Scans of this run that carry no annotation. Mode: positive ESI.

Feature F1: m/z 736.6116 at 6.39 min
Product m/z | Height
736.609 | 100
381.288 | 75
474.372 | 52
599.505 | 25
382.289 | 16
498.374 | 16
475.382 | 14
461.200 | 10
600.501 | 8
480.365 | 7
109.073 | 7
456.356 | 6
176.050 | 6
120.939 | 6
499.379 | 6
236.135 | 6
93.042 | 5
161.111 | 5

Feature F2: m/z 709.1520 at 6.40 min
Product m/z | Height
709.150 | 100
663.456 | 5
705.510 | 5
706.523 | 5
357.064 | 3
495.262 | 3
241.178 | 3
613.482 | 3
674.606 | 3
176.039 | 3
551.320 | 3
552.329 | 3
599.507 | 3
437.196 | 3
123.089 | 2
236.127 | 2
608.390 | 2

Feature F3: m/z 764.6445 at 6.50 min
Product m/z | Height
764.642 | 100
762.625 | 28
577.519 | 24
502.408 | 20
500.389 | 17
576.508 | 16
498.379 | 15
163.987 | 14
503.406 | 10
184.053 | 8
578.527 | 8
236.135 | 8
484.392 | 7
762.499 | 7
575.511 | 6
501.391 | 6
437.192 | 5
237.137 | 5

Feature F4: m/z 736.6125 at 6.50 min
Product m/z | Height
736.613 | 100
599.505 | 41
474.375 | 40
236.135 | 21
475.379 | 13
498.365 | 9
500.389 | 9
575.504 | 7
95.055 | 7
109.071 | 6
461.191 | 6
521.432 | 5
501.389 | 4
349.154 | 4
184.051 | 4

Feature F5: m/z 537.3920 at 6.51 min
Product m/z | Height
537.391 | 100
282.267 | 41
283.266 | 11
299.293 | 9
257.245 | 7
184.959 | 6
281.285 | 6
176.045 | 6
311.284 | 6
500.272 | 5
162.025 | 5
437.198 | 5
266.986 | 5

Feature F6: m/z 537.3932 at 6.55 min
Product m/z | Height
537.392 | 100
282.266 | 45
299.292 | 15
281.279 | 11
176.047 | 7
283.271 | 7
264.255 | 7
501.185 | 5
195.079 | 5
311.282 | 4

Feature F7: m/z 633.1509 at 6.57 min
Product m/z | Height
633.150 | 100
355.063 | 3
357.056 | 3
356.062 | 2
301.050 | 1
358.057 | 1
227.027 | 1
223.047 | 1
299.045 | 1
286.001 | 1
268.983 | 1
359.018 | 1
343.006 | 1
373.103 | 1
225.034 | 1
284.997 | 1
361.019 | 1

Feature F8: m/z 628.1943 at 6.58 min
Product m/z | Height
355.060 | 100
223.047 | 39
299.049 | 34
284.996 | 33
356.062 | 28
225.026 | 21
371.093 | 19
357.060 | 16
359.018 | 16
281.037 | 15
266.987 | 12
224.051 | 12
285.997 | 10
300.053 | 10
372.090 | 9
341.006 | 9
429.084 | 8
297.071 | 7

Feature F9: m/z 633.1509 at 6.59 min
Product m/z | Height
633.150 | 100
357.058 | 5
356.061 | 3
355.063 | 2
223.046 | 2
225.043 | 2
284.996 | 2
299.049 | 2
358.061 | 1
301.049 | 1
224.046 | 1
286.996 | 1
300.050 | 1
361.018 | 1
281.038 | 1
283.036 | 1
285.998 | 1
373.088 | 1

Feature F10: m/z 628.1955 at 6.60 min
Product m/z | Height
355.060 | 100
223.048 | 55
299.049 | 48
284.997 | 41
356.061 | 38
225.028 | 28
359.019 | 23
357.059 | 20
371.093 | 19
266.986 | 18
281.039 | 16
224.048 | 12
300.052 | 12
207.014 | 10
360.019 | 10
285.996 | 9
429.079 | 8
286.995 | 8

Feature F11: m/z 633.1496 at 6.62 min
Product m/z | Height
633.148 | 100
355.061 | 6
357.059 | 6
631.430 | 5
184.953 | 5
631.465 | 4
225.054 | 4
137.072 | 4
223.043 | 4
225.026 | 4
299.043 | 4
177.093 | 3
361.020 | 3
285.001 | 3
431.088 | 3
630.457 | 3

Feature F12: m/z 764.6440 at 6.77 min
Product m/z | Height
764.643 | 100
502.407 | 24
498.378 | 17
503.409 | 11
576.506 | 10
480.368 | 9
762.630 | 9
577.513 | 9
499.374 | 7
761.617 | 7
236.135 | 6
603.537 | 5
101.044 | 5
500.391 | 5
578.522 | 5
484.398 | 4
163.986 | 4
762.508 | 3

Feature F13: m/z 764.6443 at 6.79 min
Product m/z | Height
764.644 | 100
502.407 | 26
577.509 | 14
762.621 | 13
498.383 | 12
101.043 | 10
576.511 | 10
500.388 | 10
236.131 | 8
499.376 | 6
503.411 | 6
484.392 | 5
603.542 | 5
184.054 | 4
578.527 | 4
504.417 | 3
162.089 | 3
163.989 | 2

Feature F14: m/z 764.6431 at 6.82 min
Product m/z | Height
764.641 | 100
502.407 | 30
498.371 | 13
576.507 | 12
577.513 | 11
762.630 | 9
236.133 | 9
163.988 | 7
499.380 | 7
578.522 | 6
500.376 | 5
761.625 | 5
762.514 | 5
503.411 | 4
480.358 | 4
575.504 | 4
484.398 | 4
621.487 | 3

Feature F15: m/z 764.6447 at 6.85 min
Product m/z | Height
764.643 | 100
502.408 | 31
498.379 | 14
577.514 | 10
576.507 | 10
236.133 | 9
500.388 | 8
503.409 | 8
484.396 | 6
499.386 | 6
762.631 | 5
109.072 | 4
184.053 | 3
501.389 | 3
719.454 | 3
263.221 | 3
761.604 | 3
194.985 | 3

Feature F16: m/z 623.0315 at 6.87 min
Product m/z | Height
623.031 | 100
540.003 | 94
477.986 | 32
558.016 | 28
475.989 | 21
455.982 | 17
393.965 | 16
415.964 | 15
413.972 | 13
331.944 | 11
541.003 | 9
457.979 | 8
351.952 | 8
353.950 | 6
290.915 | 6
391.966 | 5
125.965 | 5
373.954 | 4

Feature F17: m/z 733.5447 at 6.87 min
Product m/z | Height
733.547 | 100
474.378 | 15
575.499 | 8
498.375 | 4
500.385 | 4
573.493 | 4
95.057 | 4
236.137 | 4
277.210 | 3
637.483 | 3
731.586 | 3
599.497 | 3
589.476 | 3
499.381 | 2
731.510 | 2
259.187 | 2
176.038 | 2
105.044 | 2

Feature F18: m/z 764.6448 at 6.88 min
Product m/z | Height
764.644 | 100
502.406 | 30
236.133 | 12
503.414 | 11
498.370 | 9
762.633 | 8
576.499 | 8
577.509 | 7
500.394 | 5
499.377 | 5
603.534 | 4
762.491 | 4
761.612 | 4
578.520 | 3
184.872 | 3
484.389 | 3
263.222 | 3
192.990 | 3

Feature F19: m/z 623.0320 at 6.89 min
Product m/z | Height
623.033 | 100
540.003 | 84
477.985 | 33
558.013 | 28
475.992 | 19
455.981 | 18
393.964 | 16
415.968 | 11
331.942 | 11
413.968 | 8
351.949 | 8
353.950 | 8
541.007 | 8
457.981 | 7
395.960 | 5
125.967 | 5
329.948 | 4
311.938 | 4

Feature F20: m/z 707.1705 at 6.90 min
Product m/z | Height
707.169 | 100
607.388 | 6
495.261 | 6
551.326 | 3
663.449 | 3
357.054 | 2
608.388 | 2
705.495 | 2
664.456 | 1
356.059 | 1
613.480 | 1
355.056 | 1
430.085 | 1
431.082 | 1
225.049 | 1
162.028 | 1
225.026 | 1
297.070 | 1

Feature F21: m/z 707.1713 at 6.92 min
Product m/z | Height
707.171 | 100
357.058 | 3
355.059 | 3
663.457 | 2
607.388 | 2
301.044 | 2
356.061 | 1
551.327 | 1
223.047 | 1
495.263 | 1
284.995 | 1
300.051 | 1
286.993 | 1
299.048 | 1
371.095 | 1
358.060 | 1
361.019 | 1
373.090 | 1

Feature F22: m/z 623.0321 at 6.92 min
Product m/z | Height
623.031 | 100
540.003 | 98
477.985 | 35
558.016 | 27
393.962 | 23
475.991 | 20
455.985 | 18
415.966 | 14
541.007 | 13
331.942 | 11
351.953 | 10
413.972 | 9
395.960 | 6
457.978 | 6
329.948 | 5
559.022 | 5
291.928 | 5

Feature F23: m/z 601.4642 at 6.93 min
Product m/z | Height
601.463 | 100
599.439 | 9
299.292 | 9
184.871 | 9
598.897 | 8
433.243 | 6
184.959 | 6
132.961 | 5

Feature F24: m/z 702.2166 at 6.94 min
Product m/z | Height
355.060 | 100
223.046 | 40
299.050 | 39
359.019 | 38
356.061 | 32
371.094 | 27
284.996 | 24
429.083 | 22
357.058 | 19
281.037 | 16
341.009 | 15
360.020 | 12
225.027 | 12
149.024 | 11
300.052 | 11
297.071 | 10
372.095 | 10
430.086 | 9

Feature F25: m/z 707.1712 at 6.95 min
Product m/z | Height
707.171 | 100
357.058 | 3
355.060 | 2
299.048 | 2
356.061 | 1
223.048 | 1
301.048 | 1
361.017 | 1
284.996 | 1
551.329 | 1
607.393 | 1
663.454 | 1
300.050 | 1
358.060 | 1
431.076 | 1
495.266 | 1
359.019 | 1
664.458 | 1

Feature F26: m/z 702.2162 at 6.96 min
Product m/z | Height
355.060 | 100
299.051 | 46
359.020 | 44
223.048 | 42
284.997 | 38
356.062 | 35
360.022 | 27
281.039 | 25
225.025 | 21
300.050 | 20
429.079 | 19
361.020 | 19
357.060 | 17
371.091 | 16
297.070 | 12
430.083 | 11
601.506 | 10
602.524 | 10

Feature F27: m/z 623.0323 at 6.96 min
Product m/z | Height
623.032 | 100
540.003 | 85
477.983 | 33
558.014 | 25
455.981 | 22
393.964 | 18
475.990 | 14
413.969 | 11
415.964 | 10
331.943 | 9
541.007 | 9
291.927 | 8
289.928 | 6
373.955 | 4
351.955 | 4

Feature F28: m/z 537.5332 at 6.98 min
Product m/z | Height
282.266 | 100
299.292 | 22
281.282 | 17
283.269 | 17
300.298 | 6

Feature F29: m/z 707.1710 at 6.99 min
Product m/z | Height
707.170 | 100
551.325 | 55
607.392 | 51
495.266 | 41
663.452 | 36
608.396 | 18
552.330 | 15
705.514 | 13
161.113 | 11
496.261 | 10
184.868 | 10
176.045 | 9
664.463 | 8
300.060 | 8
299.048 | 6
609.417 | 6
553.328 | 6
363.163 | 6

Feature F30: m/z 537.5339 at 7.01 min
Product m/z | Height
282.266 | 100
283.269 | 23
299.293 | 21
281.281 | 19
537.529 | 3
284.272 | 2
300.299 | 2

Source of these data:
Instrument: impact HD
Run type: blank
Study: Mount Pisgah Mushrooms 2019 Samples
Keywords: Mushrooms, Mount Pisgah
MassIVE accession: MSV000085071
